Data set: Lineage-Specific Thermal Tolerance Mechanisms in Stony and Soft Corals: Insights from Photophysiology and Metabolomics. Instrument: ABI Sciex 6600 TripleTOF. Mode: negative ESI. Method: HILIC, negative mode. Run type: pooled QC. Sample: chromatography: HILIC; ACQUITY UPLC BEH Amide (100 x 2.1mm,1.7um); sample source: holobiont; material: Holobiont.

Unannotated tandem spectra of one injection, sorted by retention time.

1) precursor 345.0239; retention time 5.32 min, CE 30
(59.012,1.00); (150.057,0.85)

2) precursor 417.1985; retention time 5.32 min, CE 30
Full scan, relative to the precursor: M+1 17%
(59.012,0.05); (329.146,1.00)

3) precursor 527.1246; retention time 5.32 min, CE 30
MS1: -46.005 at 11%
(150.061,0.16); (168.062,0.08); (244.082,1.00)

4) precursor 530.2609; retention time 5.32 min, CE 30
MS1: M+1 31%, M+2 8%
(128.035,0.03); (486.247,0.08); (500.223,0.06); (500.260,0.24)
(530.259,1.00)

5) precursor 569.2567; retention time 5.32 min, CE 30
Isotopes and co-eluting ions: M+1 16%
(525.269,0.38); (525.336,0.38); (569.253,1.00)

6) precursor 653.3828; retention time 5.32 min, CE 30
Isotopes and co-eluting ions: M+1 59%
(468.272,1.00)

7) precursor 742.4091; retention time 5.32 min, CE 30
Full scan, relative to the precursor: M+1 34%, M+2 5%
(385.233,0.01); (582.706,0.01); (698.378,0.13); (742.420,1.00)

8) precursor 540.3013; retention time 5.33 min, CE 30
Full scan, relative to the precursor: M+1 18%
(128.034,0.30); (344.852,1.00)

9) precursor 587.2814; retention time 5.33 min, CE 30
(557.274,0.13); (569.289,0.16); (587.276,1.00)

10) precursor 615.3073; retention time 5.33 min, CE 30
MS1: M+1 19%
(156.988,0.02); (571.286,0.39); (615.307,1.00)

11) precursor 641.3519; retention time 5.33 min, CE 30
(244.085,0.07); (440.246,0.20); (511.265,0.16); (513.299,0.11)
(579.295,0.17); (579.310,0.25); (597.308,0.54); (597.327,1.00)
(641.361,0.59)

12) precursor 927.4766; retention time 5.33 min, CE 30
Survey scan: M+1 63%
(927.344,0.02); (927.481,1.00)

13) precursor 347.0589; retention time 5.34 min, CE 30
(59.012,0.21); (208.067,0.35); (222.893,0.45); (248.979,1.00)

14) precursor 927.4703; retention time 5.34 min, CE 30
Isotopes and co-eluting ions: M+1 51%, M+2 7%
(927.415,0.03); (927.484,1.00); (927.510,0.35)

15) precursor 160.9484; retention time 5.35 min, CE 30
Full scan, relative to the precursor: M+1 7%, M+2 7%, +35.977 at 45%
(59.016,0.09); (60.993,1.00); (72.970,0.23)

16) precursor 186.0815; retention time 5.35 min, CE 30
(99.006,1.00)

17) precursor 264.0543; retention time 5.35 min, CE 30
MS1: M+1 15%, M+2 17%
(59.013,1.00)

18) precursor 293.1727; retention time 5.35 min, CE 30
(59.015,0.12); (98.953,0.65); (220.149,0.48); (236.866,1.00)

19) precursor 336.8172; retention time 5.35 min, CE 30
(59.014,0.12); (182.918,0.77); (198.890,0.61); (236.863,1.00)

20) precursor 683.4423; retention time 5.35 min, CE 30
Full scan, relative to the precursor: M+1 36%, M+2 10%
(683.232,0.03); (683.329,0.04); (683.442,1.00)

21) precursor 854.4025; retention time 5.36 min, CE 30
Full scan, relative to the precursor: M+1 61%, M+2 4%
(596.677,0.09); (614.700,0.02); (650.656,0.04); (748.627,0.02)
(854.407,1.00)

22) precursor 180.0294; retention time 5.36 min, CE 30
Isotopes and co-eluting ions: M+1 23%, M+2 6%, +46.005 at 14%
(59.014,1.00)

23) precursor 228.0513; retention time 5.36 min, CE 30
(130.089,1.00)

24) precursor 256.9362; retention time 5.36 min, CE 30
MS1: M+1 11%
(59.015,1.00); (60.994,0.07); (99.950,0.01); (102.970,0.03)
(114.970,0.16); (115.027,0.04); (158.960,0.09); (158.970,0.02)

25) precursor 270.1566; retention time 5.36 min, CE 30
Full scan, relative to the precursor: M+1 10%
(41.014,0.05); (70.032,0.04); (141.102,1.00); (183.126,0.31)

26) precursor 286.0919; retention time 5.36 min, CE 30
(194.075,1.00)

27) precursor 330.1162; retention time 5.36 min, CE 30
(59.015,0.03); (141.104,0.27); (183.123,1.00)

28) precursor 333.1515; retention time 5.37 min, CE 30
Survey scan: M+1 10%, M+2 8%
(61.988,1.00)

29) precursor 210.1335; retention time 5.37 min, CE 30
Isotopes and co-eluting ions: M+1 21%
(61.988,1.00)

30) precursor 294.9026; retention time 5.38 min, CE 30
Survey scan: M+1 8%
(59.015,1.00); (94.974,0.11); (98.949,0.16); (100.972,0.08)
(132.936,0.38); (137.097,0.09); (170.892,0.20); (182.929,0.11)
(188.898,0.16); (238.857,0.33)

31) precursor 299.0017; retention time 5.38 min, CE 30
(59.014,0.83); (59.987,0.05); (60.996,0.04); (98.949,0.55)
(100.972,0.06); (157.037,0.32); (198.894,0.24); (201.029,0.25)
(236.861,1.00)

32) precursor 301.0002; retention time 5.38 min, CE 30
(59.014,1.00); (98.951,0.52); (100.943,0.06); (201.026,0.31)
(238.861,0.81)

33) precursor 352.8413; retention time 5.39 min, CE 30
(59.014,1.00); (61.020,0.02); (156.936,0.15); (156.992,0.09)
(157.000,0.03); (198.899,0.11)

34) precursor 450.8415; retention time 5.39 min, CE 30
(59.015,0.94); (156.993,1.00); (254.859,0.29); (254.879,0.10)

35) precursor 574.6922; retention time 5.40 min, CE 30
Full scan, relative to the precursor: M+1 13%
(280.898,0.49); (374.779,0.83); (376.765,0.43); (378.864,0.48)
(432.732,0.26); (432.743,0.26); (474.707,0.16); (474.731,0.59)
(512.682,0.81); (512.713,1.00)

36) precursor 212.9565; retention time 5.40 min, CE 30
(59.014,1.00); (59.972,0.03); (100.003,0.03); (142.018,0.06)

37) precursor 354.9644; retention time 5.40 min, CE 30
(59.014,1.00); (59.045,0.02); (114.979,0.11); (156.992,0.24)
(158.961,0.20); (158.984,0.01); (159.013,0.13)

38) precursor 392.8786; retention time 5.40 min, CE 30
(59.014,1.00); (76.969,0.02); (156.992,0.14); (188.899,0.03)
(198.898,0.03); (230.911,0.06); (236.861,0.11); (238.856,0.25)
(268.861,0.07); (336.805,0.03)

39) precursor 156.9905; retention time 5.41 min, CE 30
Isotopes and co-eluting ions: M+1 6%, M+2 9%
(59.015,1.00)

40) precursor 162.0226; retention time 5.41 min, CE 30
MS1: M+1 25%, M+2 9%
(48.976,0.24); (59.013,0.11); (60.992,0.20); (61.990,1.00)
(72.969,0.15)

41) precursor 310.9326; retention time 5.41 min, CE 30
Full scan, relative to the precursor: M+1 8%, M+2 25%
(59.014,1.00)

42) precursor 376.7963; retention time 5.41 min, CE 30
(59.015,0.23); (100.946,0.08); (141.017,0.14); (236.861,0.82)
(238.862,1.00)

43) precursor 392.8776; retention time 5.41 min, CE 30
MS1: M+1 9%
(59.015,1.00); (156.991,0.41); (188.906,0.13); (230.910,0.09)
(236.863,0.33); (238.858,0.24)

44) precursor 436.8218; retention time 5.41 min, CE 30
(59.016,0.04); (141.012,0.05); (142.983,0.08); (156.988,0.04)
(236.862,1.00); (236.887,0.03); (238.863,0.05); (240.880,0.06)
(240.961,0.18); (374.778,0.07)

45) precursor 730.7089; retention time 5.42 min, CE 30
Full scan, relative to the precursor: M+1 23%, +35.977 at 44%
(338.925,0.11); (392.797,0.12); (436.845,0.08); (472.748,1.00)
(490.792,0.13); (544.698,0.33); (562.682,0.09); (570.695,0.19)
(570.730,0.57); (588.749,0.19)

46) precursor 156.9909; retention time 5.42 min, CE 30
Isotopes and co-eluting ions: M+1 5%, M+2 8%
(59.015,1.00)

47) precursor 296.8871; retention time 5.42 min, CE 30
(59.014,1.00); (100.973,0.11); (100.982,0.03); (116.948,0.02)
(154.915,0.06); (172.891,0.01); (198.895,0.16); (198.911,0.02)

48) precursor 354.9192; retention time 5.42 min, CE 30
(59.015,1.00); (60.994,0.05); (114.981,0.12); (156.992,0.20)
(158.962,0.10); (159.014,0.09)

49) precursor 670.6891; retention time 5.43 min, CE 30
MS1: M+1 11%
(374.780,0.14); (430.737,1.00); (472.759,0.16); (474.765,0.59)
(510.735,0.17); (546.688,0.06)

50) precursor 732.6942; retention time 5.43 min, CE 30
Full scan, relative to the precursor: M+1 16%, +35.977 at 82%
(374.772,0.12); (430.745,0.31); (472.749,0.21); (474.728,0.16)
(474.753,0.38); (528.714,1.00); (546.685,0.17); (570.732,0.13)
(572.721,0.43); (626.699,0.16)

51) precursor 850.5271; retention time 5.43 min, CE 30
(586.758,0.35); (628.762,0.20); (630.764,0.20); (652.617,0.20)
(654.596,0.13); (654.635,0.27); (684.738,1.00); (788.478,0.30)
(788.506,0.15); (788.533,0.93)

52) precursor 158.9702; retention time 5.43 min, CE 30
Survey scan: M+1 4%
(59.015,1.00); (60.994,0.17); (61.019,0.02)

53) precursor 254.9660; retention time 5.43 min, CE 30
(59.014,1.00)

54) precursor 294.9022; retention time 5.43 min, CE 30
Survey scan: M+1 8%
(59.015,1.00); (94.977,0.02); (98.952,0.01); (156.989,0.06)
(170.892,0.05); (188.902,0.14); (238.862,0.08)

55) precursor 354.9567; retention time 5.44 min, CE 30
(59.014,1.00); (60.993,0.03); (114.979,0.12); (156.989,0.17)
(158.961,0.07); (159.015,0.08)

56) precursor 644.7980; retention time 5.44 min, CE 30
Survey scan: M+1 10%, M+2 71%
(156.989,1.00)

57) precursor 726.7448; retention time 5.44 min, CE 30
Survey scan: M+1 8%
(432.808,0.93); (432.822,1.00)

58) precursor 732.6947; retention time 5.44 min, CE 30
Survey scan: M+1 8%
(472.749,0.36); (474.733,0.20); (528.710,1.00); (546.714,0.33)
(572.717,0.53)

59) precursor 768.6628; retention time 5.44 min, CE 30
(59.013,0.05); (156.989,0.04); (472.761,0.21); (528.720,1.00)
(572.753,0.15)

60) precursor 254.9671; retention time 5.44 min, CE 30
(59.015,1.00)
